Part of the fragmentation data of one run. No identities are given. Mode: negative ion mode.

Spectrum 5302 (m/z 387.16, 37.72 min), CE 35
{"mz": [113.08,118.99,163.04,164.11,207.09,208.15,225.07,226.18,267.14,280.25,296.97,298.13,300.68,327.24,328.12,342.11,369.27,370.20,371.05], "intensity": [2.7,2.0,100.0,32.3,81.9,24.9,10.2,5.3,2.8,2.1,6.2,6.7,2.6,3.1,7.9,4.1,21.3,11.1,2.4]}

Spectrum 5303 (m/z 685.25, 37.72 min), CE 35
{"mz": [199.49,234.22,241.26,270.78,281.23,301.30,302.29,342.27,361.29,362.21,383.53,387.10,446.20,478.58,503.32,505.74,506.35,515.03,516.67,523.23,524.24,565.30,590.49,595.37,596.41,599.30,608.07,622.46,624.06,626.50,632.20,641.13,642.44,664.41,667.90,668.58], "intensity": [8.7,6.1,6.0,3.1,3.7,5.7,4.1,9.6,13.4,12.2,7.9,3.7,5.2,3.4,5.1,5.8,7.4,5.3,9.2,65.1,100.0,11.5,6.3,5.8,23.4,4.9,3.1,8.4,2.9,11.6,8.2,12.3,17.0,16.4,3.8,7.7]}

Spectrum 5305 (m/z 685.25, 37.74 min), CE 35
{"mz": [199.24,298.25,301.24,342.06,343.32,361.25,403.38,445.05,462.99,487.19,503.16,505.01,523.30,525.49,565.32,579.91,581.35,595.06,623.66,625.44,662.97,666.35,667.34], "intensity": [2.9,2.2,2.4,13.6,5.3,27.6,7.2,2.3,2.3,2.4,2.4,10.8,100.0,3.1,2.2,2.7,2.4,7.7,2.1,6.5,2.1,2.5,8.5]}

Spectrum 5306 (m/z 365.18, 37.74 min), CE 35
{"mz": [161.05,305.25,347.22], "intensity": [7.8,37.7,100.0]}

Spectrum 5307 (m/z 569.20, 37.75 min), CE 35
{"mz": [199.13,227.14,245.05,275.17,299.36,313.30,323.10,351.28,365.34,366.93,380.14,389.24,393.33,402.74,405.23,407.13,434.14,445.46,447.43,449.19,454.46,471.21,477.05,478.40,479.32,482.79,507.30,509.34,510.06,522.90,523.58,525.53,539.28,549.43,551.13,559.83], "intensity": [8.3,24.1,21.8,10.3,9.6,8.9,18.0,26.8,7.5,11.5,33.9,100.0,24.9,15.3,8.1,39.4,31.9,14.4,15.4,12.7,30.7,33.1,9.2,32.3,87.2,15.7,48.8,39.1,10.3,15.1,8.5,13.8,11.8,19.2,98.8,37.2]}

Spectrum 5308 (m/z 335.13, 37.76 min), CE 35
{"mz": [100.93,161.02,173.02,214.98,245.02,275.10,289.14,317.21], "intensity": [3.9,4.2,100.0,2.4,16.4,29.8,2.4,6.1]}

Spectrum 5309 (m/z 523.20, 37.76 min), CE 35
{"mz": [155.13,199.19,200.41,239.83,254.20,300.25,300.96,302.18,303.02,316.04,325.27,341.02,341.68,343.21,344.37,360.78,362.21,373.99,390.54,404.20,433.21,434.22,446.76,463.43,464.21,468.07,470.28,478.22,479.01,480.46,488.45,494.41,502.78,505.35,506.29,513.03], "intensity": [4.8,12.5,6.9,8.7,7.0,3.0,5.0,13.9,5.3,3.3,5.7,4.3,3.1,3.6,10.0,25.6,100.0,5.6,3.9,9.6,5.9,38.3,3.1,5.7,18.3,3.8,5.6,5.3,10.2,7.2,3.1,5.7,6.2,4.2,5.5,7.0]}

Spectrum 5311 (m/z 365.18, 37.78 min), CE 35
{"mz": [112.97,160.99,178.99,305.18,347.28], "intensity": [2.3,7.3,2.5,39.1,100.0]}

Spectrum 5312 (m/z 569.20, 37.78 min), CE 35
{"mz": [223.17,226.73,245.07,299.36,305.00,317.09,319.18,324.97,326.18,347.12,348.64,363.07,367.88,371.46,389.29,406.53,407.29,421.46,424.57,427.28,437.29,443.35,447.36,449.39,465.17,469.54,479.29,488.37,495.19,509.22,522.73,523.42,539.73,549.17,551.17,552.07], "intensity": [5.6,8.3,9.0,11.3,8.6,4.2,5.9,11.1,6.3,12.0,3.9,3.8,3.5,7.3,100.0,18.1,80.4,7.3,4.7,5.0,5.0,5.0,6.5,10.6,7.2,9.0,23.0,4.0,24.0,9.2,8.2,11.4,3.6,52.3,19.4,8.5]}

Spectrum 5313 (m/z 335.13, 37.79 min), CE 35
{"mz": [100.96,111.01,161.00,173.01,215.13,245.03,275.08,289.04,317.15], "intensity": [3.2,2.2,5.1,100.0,2.5,15.6,25.5,2.6,7.6]}

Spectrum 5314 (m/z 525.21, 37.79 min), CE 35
{"mz": [161.00,178.90,201.10,301.47,303.26,305.11,343.31,344.52,345.23,363.00,375.10,405.21,416.96,429.13,435.18,436.13,465.19,479.09,481.43,489.15,507.33], "intensity": [4.0,17.5,17.0,2.2,3.2,3.9,2.8,2.3,26.3,39.6,5.8,24.9,2.6,2.8,79.0,2.1,100.0,2.4,2.7,3.5,27.8]}

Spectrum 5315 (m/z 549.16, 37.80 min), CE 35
{"mz": [224.92,285.19,319.11,324.30,331.24,349.47,351.34,367.17,369.11,376.63,385.20,386.61,387.30,388.23,398.98,402.49,420.22,429.13,459.32,460.24,471.54,489.24,503.28,504.69,505.56,513.18,517.91,519.36,526.71,531.15,531.89,540.44], "intensity": [3.0,3.3,4.4,4.7,24.1,2.4,2.3,2.6,7.4,2.7,2.2,4.8,46.9,3.2,4.2,3.5,4.1,13.1,13.9,4.4,3.2,3.3,100.0,10.5,2.4,2.7,8.7,3.0,2.0,10.7,3.8,2.0]}

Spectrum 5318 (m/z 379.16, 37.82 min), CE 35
{"mz": [155.06,157.06,199.11,217.06,259.19,289.11,319.11,349.23,361.12], "intensity": [5.7,3.5,31.8,100.0,10.8,26.8,16.0,2.4,4.6]}

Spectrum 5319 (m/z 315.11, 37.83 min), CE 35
{"mz": [126.10,129.81,136.03,152.86,162.92,197.28,213.29,224.86,228.02,242.04,242.91,251.02,253.24,253.96,255.26,259.37,260.25,267.92,269.19,270.29,271.13,272.95,285.06,287.16,296.17,297.16,298.93], "intensity": [3.7,2.2,6.7,8.7,5.6,2.6,5.4,3.5,5.2,5.3,4.1,4.7,7.1,2.7,3.7,5.1,2.1,3.4,100.0,3.0,20.3,2.7,22.7,5.3,3.0,49.1,3.1]}

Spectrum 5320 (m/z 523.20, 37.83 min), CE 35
{"mz": [160.94,178.98,183.03,201.17,273.11,302.59,303.31,345.27,363.07,375.18,405.28,417.22,435.21,447.33,465.22,481.28,489.22,494.53,495.29,502.42,505.39,507.15], "intensity": [3.2,12.1,4.2,10.2,4.1,2.3,3.4,27.2,26.1,6.7,25.5,3.0,87.9,3.4,100.0,3.8,2.3,2.3,3.0,3.1,2.2,26.8]}

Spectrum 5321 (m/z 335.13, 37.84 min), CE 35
{"mz": [100.94,160.97,173.03,215.10,245.08,275.04,289.03,317.10], "intensity": [4.1,3.8,100.0,3.9,16.4,29.9,4.0,7.0]}

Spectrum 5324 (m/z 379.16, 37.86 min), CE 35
{"mz": [155.14,157.10,199.15,217.09,259.09,289.09,319.23,361.28], "intensity": [8.9,3.4,39.7,100.0,6.7,24.7,15.1,3.4]}

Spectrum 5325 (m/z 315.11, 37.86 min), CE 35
{"mz": [113.09,130.14,135.98,152.99,162.85,197.09,200.31,205.06,209.22,221.02,225.16,240.01,242.10,252.20,253.10,255.19,258.06,269.16,271.12,285.21,296.51,297.20], "intensity": [3.7,5.7,2.5,2.9,2.2,8.9,4.3,2.0,4.0,3.2,2.7,2.5,5.9,2.1,17.9,11.4,6.1,100.0,16.2,7.9,2.4,27.9]}

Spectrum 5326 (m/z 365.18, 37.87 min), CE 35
{"mz": [160.97,305.16,306.20,347.19,348.23], "intensity": [8.3,39.2,9.3,100.0,20.0]}

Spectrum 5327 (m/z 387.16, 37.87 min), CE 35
{"mz": [112.84,119.03,130.93,142.94,163.04,178.88,186.97,207.07,225.19,261.31,267.16,279.27,297.22,313.89,327.16,341.19,342.12,343.22,369.27], "intensity": [2.3,4.7,2.8,4.4,70.5,4.6,3.9,73.4,100.0,2.6,20.1,4.0,50.6,2.8,49.4,59.9,2.5,9.6,22.0]}

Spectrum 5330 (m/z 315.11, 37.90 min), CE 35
{"mz": [162.11,164.41,169.18,171.20,178.75,195.19,202.17,227.22,239.34,240.16,242.14,243.03,253.29,255.13,269.15,270.14,271.23,284.92,286.97,297.27,300.09], "intensity": [2.1,2.3,2.2,2.7,2.1,2.7,3.6,2.2,2.7,2.6,5.5,3.0,2.6,2.5,100.0,2.5,17.0,15.4,6.4,12.8,10.6]}

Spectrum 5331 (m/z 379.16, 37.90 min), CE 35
{"mz": [155.03,199.09,217.07,259.22,289.12,319.23,349.06,360.77,361.39], "intensity": [13.9,67.0,100.0,6.4,26.0,17.3,2.9,3.0,4.2]}

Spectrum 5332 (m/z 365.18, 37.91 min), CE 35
{"mz": [160.97,305.18,306.32,347.22,348.25], "intensity": [9.4,41.9,11.3,100.0,38.5]}

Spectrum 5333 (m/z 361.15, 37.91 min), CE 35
{"mz": [137.04,154.96,160.97,199.05,223.20,241.18,271.10,301.21,317.15,325.10,343.15], "intensity": [2.0,4.8,4.6,100.0,2.9,5.4,23.7,25.2,4.3,2.8,6.8]}

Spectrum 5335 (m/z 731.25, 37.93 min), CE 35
{"mz": [273.08,285.97,373.12,388.73,389.38,405.18,462.82,473.37,478.44,491.00,511.41,542.34,551.29,555.41,569.36,577.16,589.60,596.91,599.24,635.39,640.53,641.44,642.93,643.62,650.35,652.63,669.26,682.27,685.80,687.40,701.36,709.01,711.29,712.75,713.45,716.05], "intensity": [13.5,12.7,11.6,16.0,51.4,18.1,21.1,17.0,13.9,19.1,14.4,15.6,16.2,12.1,48.4,12.9,11.8,23.5,18.6,23.1,13.6,29.6,16.7,21.9,71.2,25.0,61.1,13.2,20.1,100.0,22.2,12.8,49.1,39.6,67.0,36.0]}

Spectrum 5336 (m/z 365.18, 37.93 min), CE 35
{"mz": [160.90,305.23,306.22,347.21,348.21], "intensity": [10.2,41.3,14.9,100.0,43.2]}

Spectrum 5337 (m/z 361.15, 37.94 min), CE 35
{"mz": [155.05,161.01,199.10,223.22,241.03,271.09,301.08,317.08,331.17,343.22], "intensity": [5.5,5.8,100.0,4.3,7.6,33.2,26.4,5.0,2.2,8.1]}

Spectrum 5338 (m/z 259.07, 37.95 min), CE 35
{"mz": [215.02], "intensity": [100.0]}

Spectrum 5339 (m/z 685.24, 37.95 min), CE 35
{"mz": [201.06,303.11,345.24,361.29,362.71,363.33,385.19,405.14,417.20,435.15,465.28,489.45,495.20,503.21,504.35,507.27,523.49,524.65,525.27,541.42,546.38,567.23,579.33,583.35,591.06,596.65,597.31,609.27,623.15,625.52,627.24,641.78,643.25,650.49,656.84,669.19], "intensity": [4.2,3.9,2.7,3.1,8.3,11.1,2.7,5.7,2.8,9.9,4.9,2.0,2.0,6.5,2.6,18.3,6.4,9.0,100.0,2.1,4.3,18.4,2.5,7.2,2.6,9.3,25.3,4.2,3.3,4.9,25.3,6.6,2.6,5.7,2.8,22.0]}

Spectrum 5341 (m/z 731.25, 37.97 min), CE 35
{"mz": [207.08,287.22,323.12,331.08,368.91,388.27,389.11,407.23,409.01,433.23,434.26,449.32,453.11,458.26,543.61,551.23,567.66,568.46,569.42,581.70,596.28,611.02,627.25,637.33,639.04,641.20,649.73,667.15,671.09,685.06,687.38,710.36,711.09,711.80,712.44,713.33], "intensity": [22.6,19.7,22.7,16.6,12.8,13.5,28.8,16.3,15.1,12.8,16.8,12.8,11.4,18.7,11.1,30.5,11.5,17.7,47.8,36.7,12.4,13.3,14.1,17.6,15.5,100.0,32.4,22.6,80.8,23.8,15.6,33.0,17.7,11.1,21.3,47.6]}

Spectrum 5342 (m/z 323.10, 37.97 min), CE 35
{"mz": [96.94,100.96,112.98,118.88,124.99,130.92,142.95,154.93,158.95,160.93,166.99,179.05,197.09,202.98,215.04,221.15,233.01,235.12,250.97,263.14,275.00,277.12,279.18,293.03,303.46,304.32,305.18], "intensity": [2.4,23.2,35.2,8.6,7.2,6.5,30.5,4.4,4.0,100.0,3.8,17.7,4.1,12.7,3.8,19.8,95.1,9.8,2.1,7.1,6.5,25.5,3.6,6.9,2.7,13.0,37.3]}

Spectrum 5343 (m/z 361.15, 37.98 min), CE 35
{"mz": [155.05,160.95,199.16,217.13,223.21,241.04,269.31,270.98,301.14,317.08,343.04], "intensity": [5.3,10.8,100.0,2.3,3.1,3.0,2.1,24.3,37.2,9.0,12.7]}

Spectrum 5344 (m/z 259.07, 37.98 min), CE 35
{"mz": [215.11], "intensity": [100.0]}

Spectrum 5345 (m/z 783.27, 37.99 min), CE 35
{"mz": [259.09,285.01,343.23,361.08,403.29,441.28,463.16,479.25,508.76,521.52,523.47,547.36,561.26,572.12,589.60,593.70,605.17,615.55,620.40,621.40,622.01,629.40,656.02,679.11,685.66,692.60,693.84,700.11,708.54,725.04,737.27,738.29,739.40,747.35,758.34,765.32], "intensity": [100.0,3.0,2.6,7.8,6.1,8.9,3.1,5.4,5.2,8.6,20.0,4.3,4.2,3.4,4.6,4.0,3.9,5.1,25.6,10.4,10.0,4.9,4.3,7.4,13.7,4.7,6.4,4.1,5.7,4.2,4.0,2.8,22.6,5.3,16.3,5.0]}

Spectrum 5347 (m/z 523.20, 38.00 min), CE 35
{"mz": [155.05,199.17,235.27,241.18,271.32,301.17,325.06,343.13,361.30,403.29,420.89,433.19,463.29,479.32,487.29,501.74,505.19], "intensity": [2.6,12.6,2.4,2.0,9.2,8.0,2.5,17.2,100.0,10.2,2.9,16.6,12.5,3.6,2.7,3.2,15.5]}

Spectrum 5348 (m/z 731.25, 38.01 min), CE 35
{"mz": [306.23,317.37,324.22,389.54,395.42,419.18,423.15,432.99,458.51,467.87,473.02,506.44,523.98,534.85,539.14,568.02,569.34,587.23,588.72,601.40,627.44,634.38,641.19,642.81,644.47,653.82,655.12,671.43,672.79,686.69,687.73,701.41,711.22,712.57,713.52,714.14], "intensity": [9.5,8.3,13.0,9.3,13.0,10.0,14.0,17.6,13.5,11.4,9.0,40.5,9.0,9.5,8.6,100.0,62.5,11.1,13.8,14.8,24.5,8.3,28.1,11.1,20.3,7.9,62.5,20.1,37.4,49.9,22.7,9.0,60.9,40.1,85.4,14.4]}

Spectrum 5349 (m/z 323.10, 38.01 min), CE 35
{"mz": [100.88,112.89,118.74,125.01,128.89,130.85,143.03,155.00,158.99,160.47,161.07,167.09,178.87,185.04,197.02,203.07,215.00,221.11,231.17,233.10,235.15,260.99,263.13,275.02,277.15,279.22,293.15,304.17,305.17,308.16], "intensity": [22.0,36.8,7.1,6.9,2.3,8.5,28.5,2.9,8.0,15.7,100.0,7.0,19.0,2.8,2.0,10.2,3.1,21.5,2.2,91.4,8.7,2.6,9.2,8.7,23.2,2.9,5.7,8.6,39.3,2.1]}

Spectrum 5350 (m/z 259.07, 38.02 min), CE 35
{"mz": [215.04], "intensity": [100.0]}

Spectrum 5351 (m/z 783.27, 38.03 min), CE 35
{"mz": [252.84,259.12,361.07,433.47,447.90,463.04,466.07,503.54,504.23,523.35,534.22,559.55,562.31,603.21,605.27,620.51,621.47,638.32,655.08,663.35,668.16,692.23,693.57,701.41,703.37,707.28,711.27,721.22,722.53,729.37,737.40,739.27,747.38,752.73,761.12,765.21], "intensity": [4.3,100.0,5.5,2.6,2.1,2.1,3.1,7.9,5.8,2.8,3.5,2.8,2.4,10.9,2.4,23.2,4.9,3.1,2.2,3.8,5.6,17.4,7.0,5.2,6.8,3.6,2.1,3.2,7.4,2.4,2.4,4.6,2.2,3.7,6.5,6.6]}

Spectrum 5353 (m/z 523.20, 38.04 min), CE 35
{"mz": [199.16,271.18,281.22,285.32,301.11,341.23,343.16,359.32,361.26,403.26,433.28,463.34,487.29,491.13,505.17], "intensity": [12.5,2.4,2.6,2.5,5.5,2.6,11.6,3.4,100.0,4.5,10.6,6.1,3.2,3.5,6.5]}

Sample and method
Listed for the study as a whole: food metagenome, blank sample
Mass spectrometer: LTQ-FT (Thermo Fisher Scientific)
Sample: food: Honey; organism: food metagenome
Data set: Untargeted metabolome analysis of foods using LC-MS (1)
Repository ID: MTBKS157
